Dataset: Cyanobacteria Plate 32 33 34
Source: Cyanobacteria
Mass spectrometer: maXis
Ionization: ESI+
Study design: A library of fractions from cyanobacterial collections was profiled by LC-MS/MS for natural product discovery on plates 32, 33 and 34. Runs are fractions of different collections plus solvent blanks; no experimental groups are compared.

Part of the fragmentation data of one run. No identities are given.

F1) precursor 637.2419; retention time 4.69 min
331.2839 999
313.2735 705
207.1487 594
635.2422 368
332.2889 354
239.2403 282
595.2466 239
637.2435 227
242.0161 207
139.0877 203
539.2908 193
596.2440 170
314.2776 162
244.0166 158
235.1406 139
282.9844 121
313.2025 113
506.1445 102
540.2889 94
208.1538 90
505.1486 84
504.1475 80

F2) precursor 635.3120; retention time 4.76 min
331.2833 999
313.2747 718
595.2483 356
332.2886 248
314.2758 150
239.2368 131
539.2879 130
613.2617 108
109.0999 91
257.2494 87
300.9887 77
191.0029 76
282.9799 69
207.1478 68
264.9691 66
333.2916 66
597.2375 65
244.0126 63
540.2822 58
313.2101 48
484.2321 46

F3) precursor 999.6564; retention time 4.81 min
511.3240 999
512.3267 341
449.3226 270
311.2570 168
293.2480 113
312.2597 112
450.3265 83
247.2404 56
513.3301 51
183.1738 45
313.2654 40
294.2527 38
493.3135 32
183.0632 32
451.3310 27
351.2511 26
514.3355 26
275.2384 23
490.3464 21

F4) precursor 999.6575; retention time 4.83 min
511.3238 999
512.3250 297
449.3248 264
311.2580 128
293.2468 119
312.2609 69
183.1724 61
450.3286 55
513.3273 54
294.2491 48
351.2516 33
247.2426 31
184.1767 29
451.3267 26
313.2628 24
506.3700 22
275.2396 21

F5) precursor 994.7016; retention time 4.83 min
311.2588 999
293.2476 857
511.3236 639
312.2591 277
489.3408 203
449.3262 200
506.3671 199
247.2409 196
294.2505 160
183.1744 142
275.2361 119
329.2692 91
490.3462 80
507.3728 67
127.1118 54
265.2494 50
512.3294 46
313.2616 42
165.1680 42
472.3306 41
109.1024 38
471.3294 37

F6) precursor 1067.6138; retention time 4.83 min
511.3246 999
512.3255 360
449.3249 316
311.2575 145
293.2472 131
450.3268 114
513.3329 79
579.2870 66
353.2650 55
312.2598 52
331.2852 39
248.2454 34
514.3309 29
313.2729 27
294.2490 25
351.2476 23
275.2324 23

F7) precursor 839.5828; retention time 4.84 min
511.3240 999
449.3241 411
512.3239 317
450.3279 133
451.3308 78
183.0615 71
351.2500 70
294.2467 54
513.3264 40
312.2545 37

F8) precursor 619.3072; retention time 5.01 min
264.1593 999
151.0750 312
265.1613 215
233.1269 91
377.2423 84
331.2921 48
111.0434 42
540.0030 37
332.2937 37
363.2121 32
242.0135 31
505.3466 27
156.1359 26
266.1608 26

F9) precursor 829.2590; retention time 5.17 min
737.2109 999
739.2061 459
738.2104 453
829.2585 318
491.1362 277
709.2151 247
681.2190 227
740.2093 209
531.1313 197
465.1505 162
683.2206 143
711.2167 142
710.2247 141
463.1493 135
575.1523 125
682.2257 110
712.2109 101
547.1649 100
520.1776 95
520.1237 93
533.1342 91
504.1682 82

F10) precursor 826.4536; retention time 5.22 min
464.1902 999
737.2095 795
826.4554 394
738.2124 288
709.2116 273
463.1454 209
465.1950 181
681.2243 148
710.2188 148
547.1661 125
519.1649 125
519.1245 119
492.1401 112
529.2075 112
465.1516 111
491.1338 108
739.2040 103
531.1393 102
592.1737 102
576.1579 100
393.1646 96
466.1959 92

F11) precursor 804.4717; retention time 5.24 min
644.4008 999
442.2084 424
302.1599 423
645.4063 348
424.1953 321
300.1409 210
592.3829 151
626.3916 142
425.2015 137
610.3937 127
608.3762 124
593.3904 108
804.4622 99
210.1103 97
152.0718 94
646.4033 93
192.0991 83
303.1654 81
107.0868 80
238.1051 80
262.1274 77
426.2031 74

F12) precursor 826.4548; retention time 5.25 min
464.1888 999
826.4525 437
737.2078 247
465.1916 232
392.1669 188
463.1407 127
575.1594 127
738.2200 124
464.2469 108
709.2181 104
491.1342 102
466.1901 94
681.2234 94
493.1525 90
719.1867 86
380.1705 79
464.1413 74
337.2638 66
635.1901 66
418.1924 65
711.2031 58
531.1378 54

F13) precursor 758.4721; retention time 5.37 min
758.4788 999
487.2338 339
520.2119 329
755.5305 220

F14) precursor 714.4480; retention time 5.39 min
714.4487 999
371.1612 151
710.4983 92
373.1706 84
259.1172 62
372.1642 59

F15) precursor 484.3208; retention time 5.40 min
484.3188 999
105.0690 379
313.2742 242
407.3327 127
401.1658 91
479.1776 73
419.1858 63
380.2566 59
134.1024 55

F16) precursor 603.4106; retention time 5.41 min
603.4109 999
277.2163 512
177.1127 498
491.2853 488
233.1888 442
133.0860 370
165.0912 273
321.2427 260
221.1387 239
265.1626 189
492.2915 180
191.1058 160
234.1920 152
147.0815 150
278.2188 144
121.0659 135
253.1429 126
303.2290 125
279.1915 112
309.1899 106
149.1342 103
175.0961 101

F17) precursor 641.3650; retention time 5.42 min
641.3645 999
371.1614 61
248.0218 48
639.2288 45

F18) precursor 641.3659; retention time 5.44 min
641.3643 999
639.2512 63
371.1618 62
284.0382 61

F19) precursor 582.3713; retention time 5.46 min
582.3718 999
171.0628 19
243.1209 16
331.1739 15
199.0930 12
469.2419 11
155.0668 10
509.2727 9
375.1993 8
200.1014 8

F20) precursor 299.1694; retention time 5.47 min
299.1699 999
207.0554 120
251.0808 103
189.0426 89
163.0268 88
223.0968 84
239.2351 75
233.0708 67
277.0974 53
174.0686 49
120.0798 47
196.0816 44
97.1026 42

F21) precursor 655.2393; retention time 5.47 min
655.2385 999
568.2318 335
553.2047 284
540.2338 230
523.2068 201
524.2069 163
554.2141 140
327.1953 131
569.2361 131
510.2218 130
533.2126 124
541.2207 117
524.2400 116
346.2090 109
653.2982 103
551.2236 99
549.2141 92
595.2209 92
566.2084 91
611.2483 91
539.2270 87
134.0975 86

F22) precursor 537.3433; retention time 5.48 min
537.3444 999
199.0937 25
171.0633 17
287.1468 16
425.2155 14
215.0899 12
127.0363 12
534.3901 12
186.0851 12
155.0689 11
517.3639 10
303.1422 10
465.2461 9
271.1519 8
111.0412 7
200.0990 7
331.1719 6
156.0746 6

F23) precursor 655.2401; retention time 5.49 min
655.2400 999
568.2343 321
553.2062 231
539.2248 177
327.1971 166
554.2053 111
569.2333 104
523.2004 98
540.2375 97
534.2226 89
345.2091 85
526.2161 75
524.2009 64
551.2373 60
541.2327 57
507.2098 56
477.2219 55
519.2030 51
509.2200 50
505.2231 48
596.2254 46
525.2155 45

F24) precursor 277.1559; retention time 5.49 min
277.1562 999
189.0450 118
233.0710 118
145.0165 84
163.0318 71
161.0694 70
207.0582 64
251.0806 49

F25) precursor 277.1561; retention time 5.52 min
277.1560 999
135.0799 137
233.0731 104
189.0449 100
207.0530 90
145.0172 87
149.0938 74
241.1158 72
149.0259 57

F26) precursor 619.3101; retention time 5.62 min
619.3073 999
603.4109 158
540.0023 144
133.0863 139
233.1908 123
499.3504 117
277.2150 112
147.0794 85
363.2628 84
477.9886 81
250.1821 77
393.9663 76
121.0647 74
264.1613 74
491.2910 72
292.9196 69
500.3591 69
605.4088 66
361.2326 64
415.9695 60
604.4133 58
558.0067 53

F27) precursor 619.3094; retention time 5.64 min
619.3105 999
603.4104 175
233.1911 164
133.0874 150
499.3577 136
617.3345 69
540.0103 68
354.9388 67
277.2148 65
477.9955 60
289.9382 59
147.0806 56
393.9740 56
539.4172 54
264.1564 53
165.0926 52
234.1964 52
121.0625 50
558.0134 46
371.2246 44
475.9953 44
142.9392 43

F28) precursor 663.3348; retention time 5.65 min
663.3377 999
543.3881 121
277.2184 87
583.4376 65

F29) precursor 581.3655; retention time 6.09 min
301.1417 999
302.1443 202
581.3668 169
245.0773 27
303.1487 20

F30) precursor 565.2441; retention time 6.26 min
565.2418 999
522.2247 225
550.2245 217
551.2244 200
521.2217 149
493.2237 82
537.2562 82
477.2289 78
552.2283 75
464.2136 70
494.2216 67
478.2320 59
536.2385 58
172.0995 55

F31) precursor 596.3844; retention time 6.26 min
596.3878 999
301.1437 440
216.0986 252
375.2089 225
509.2659 222

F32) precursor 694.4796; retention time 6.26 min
694.4761 999
252.1969 143
691.5240 106
692.3281 105
692.5334 105

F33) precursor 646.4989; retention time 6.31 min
644.4944 999
459.2799 524
646.4966 167
133.0867 165
460.2816 146
177.1103 104
627.4713 87
221.1425 66
461.2885 57
265.1672 36
179.1323 35
371.2259 34
415.2521 29
643.4247 26
310.1995 25

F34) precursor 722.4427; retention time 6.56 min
722.4426 999
430.2939 263
591.3738 252
562.3688 222
544.3618 211
545.3666 158
590.3649 137
431.2988 131
194.0769 117
704.4445 98
385.1780 93
308.1466 88
705.4409 82
564.3889 80
437.2823 70
563.3774 62
449.3145 60
609.3809 57
592.3605 56
183.0600 49
450.3108 44
277.2126 43

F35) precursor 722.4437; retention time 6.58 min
722.4430 999
562.3693 291
544.3589 235
308.1459 228
430.2891 220
590.3631 205
545.3614 190
194.0775 143
704.4297 109
563.3736 103
705.4302 100
493.3069 93
385.1779 87
524.3840 81
591.3659 69
720.4093 69
449.3215 66
437.2863 64
608.3762 64
431.2924 63
546.3603 59
438.2987 54

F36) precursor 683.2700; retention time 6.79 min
683.2720 999
596.2618 360
581.2375 266
567.2565 246
597.2700 188
681.2469 141
568.2627 137
551.2314 113
595.2224 108
540.2535 93
337.1086 82
598.2673 82
583.2593 81
594.2523 80
555.2471 77
281.0939 76
517.1714 75
553.2447 69
532.2101 66
577.2095 65
533.2215 64
522.2169 62

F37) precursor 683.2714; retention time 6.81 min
683.2699 999
596.2641 386
581.2410 228
567.2584 178
597.2679 174
568.2664 154
579.2600 113
681.2611 72
533.2180 62
569.2651 61
582.2446 58
535.2290 53
595.2219 50
598.2659 45
552.2620 43
525.2466 41
553.2476 40
518.1938 39
534.2294 36
551.2534 35
580.2704 34
489.1921 33

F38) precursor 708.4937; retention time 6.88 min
708.4958 999
134.0906 64
706.4279 47
337.1054 44
206.1133 40
704.5582 39
525.3138 37
178.1131 36
706.2402 35

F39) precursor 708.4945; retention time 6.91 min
708.4941 999
705.5427 27
133.1013 27
505.3071 24
704.5367 20
706.4558 17
705.3865 16

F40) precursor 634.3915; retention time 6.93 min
634.3911 999
308.1442 223
380.1667 136
194.0778 120
430.2912 118
544.3607 115
562.3682 103
324.1400 72
448.3004 69
545.3611 56
381.1718 51
333.2325 43
563.3785 41
309.1446 34
616.3853 32
176.0654 31
431.2939 27
325.1505 26
227.0878 25
449.2983 22
564.3649 21
281.0981 20

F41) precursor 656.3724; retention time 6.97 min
459.2802 999
133.0862 243
460.2821 201
177.1129 130
641.4846 89
221.1399 66
415.2551 42
309.1906 30
371.2271 29
134.0894 27
117.0948 26
131.0689 25
183.2108 23
656.3708 22
459.3652 20
470.2851 20

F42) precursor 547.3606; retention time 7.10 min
547.3622 999
503.3242 53

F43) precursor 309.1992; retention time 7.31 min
149.0235 999
177.0543 155
150.0274 132
121.0277 44
309.1995 36
195.0640 30
178.0567 24

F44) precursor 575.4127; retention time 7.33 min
575.4133 999
186.1140 60
268.1095 46
270.3134 44
573.4886 38
269.1167 33
121.0645 28
172.0954 27

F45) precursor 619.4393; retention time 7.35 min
619.4381 999
437.2340 116
475.9890 112
315.1934 100
540.0062 84
477.9977 81
331.9551 78
521.3176 76
615.4772 75
311.2517 67
337.1093 51

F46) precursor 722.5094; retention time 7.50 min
722.5080 999
134.0938 34
720.5223 34
720.7159 25

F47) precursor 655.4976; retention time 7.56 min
459.2826 999
133.0844 200
460.2814 192
177.1118 151
221.1390 86
415.2546 65
265.1612 59
461.2856 59
371.2325 50
178.1126 47
266.1692 46
134.0890 44
353.2133 43
327.2035 41
222.1462 37
309.1959 35
460.3552 31

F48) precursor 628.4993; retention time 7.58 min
628.4992 999
415.2546 722
133.0845 386
177.1128 144
416.2585 126
417.2619 63
221.1389 60
265.1639 45
611.4749 39
327.1975 34
612.4757 31
371.2327 29
131.0689 27
625.3414 27
625.2695 25
175.0979 21
519.2264 21
503.3111 20

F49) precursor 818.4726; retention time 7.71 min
818.4707 999
814.5195 93
150.0637 86
298.2737 74
654.6033 69
149.0556 60
262.2512 55

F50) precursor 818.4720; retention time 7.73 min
818.4720 999
262.2582 195
636.5998 165
149.0590 156
655.6068 95
280.2653 85

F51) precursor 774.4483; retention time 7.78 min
774.4472 999
770.4930 151
149.0584 129
594.4028 62
595.3865 61
501.3737 58

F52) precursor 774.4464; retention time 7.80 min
774.4474 999
149.0623 137
771.5068 94
770.4975 69

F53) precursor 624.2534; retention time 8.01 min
622.0272 999
624.2496 715
491.2108 576
536.2394 503
492.2173 235
478.2351 219
622.4363 203
558.0275 198
563.2354 184
521.2238 176
621.2186 175
415.9772 168
501.2305 168
538.2505 157
333.9472 150
502.2316 148
477.2232 141
534.2242 138
564.2282 136
477.9877 122
254.1031 118
493.2568 118

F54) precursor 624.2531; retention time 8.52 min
624.2494 999
536.2383 840
622.0276 664
519.2390 595
491.2092 568
501.2267 543
492.2517 306
537.2437 267
520.2443 265
579.2540 230
464.2217 213
269.9376 188
563.2175 179
477.2259 174
448.2222 170
475.9829 167
493.2126 161
351.9680 154
491.2550 152
502.2292 149
477.9819 148
447.2085 145

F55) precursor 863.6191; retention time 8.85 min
200.1640 999
863.6182 216
201.1671 181
233.1872 61
156.1361 58
846.5961 41
278.2290 32

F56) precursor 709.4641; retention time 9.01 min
709.4641 999
667.4125 75
668.4428 37
707.4457 27

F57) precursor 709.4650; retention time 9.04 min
709.4638 999
667.4135 31
313.2716 25
707.5653 15
634.3176 15

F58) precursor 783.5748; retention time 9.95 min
393.2989 999
413.2673 398
394.3014 195
414.2704 113
301.1407 41
395.3040 28
415.2735 24

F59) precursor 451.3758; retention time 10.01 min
413.2680 999
414.2697 157
451.3779 150
189.0145 66
301.1383 59
449.2863 40

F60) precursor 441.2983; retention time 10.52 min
441.2993 999
315.1557 71
162.0930 42
175.0127 39

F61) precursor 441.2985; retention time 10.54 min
441.2985 999
438.5053 52
315.1639 49

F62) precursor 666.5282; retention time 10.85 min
666.5281 999
243.1731 88
366.2610 84
268.1186 74
664.5096 59
628.5068 56
421.3303 51
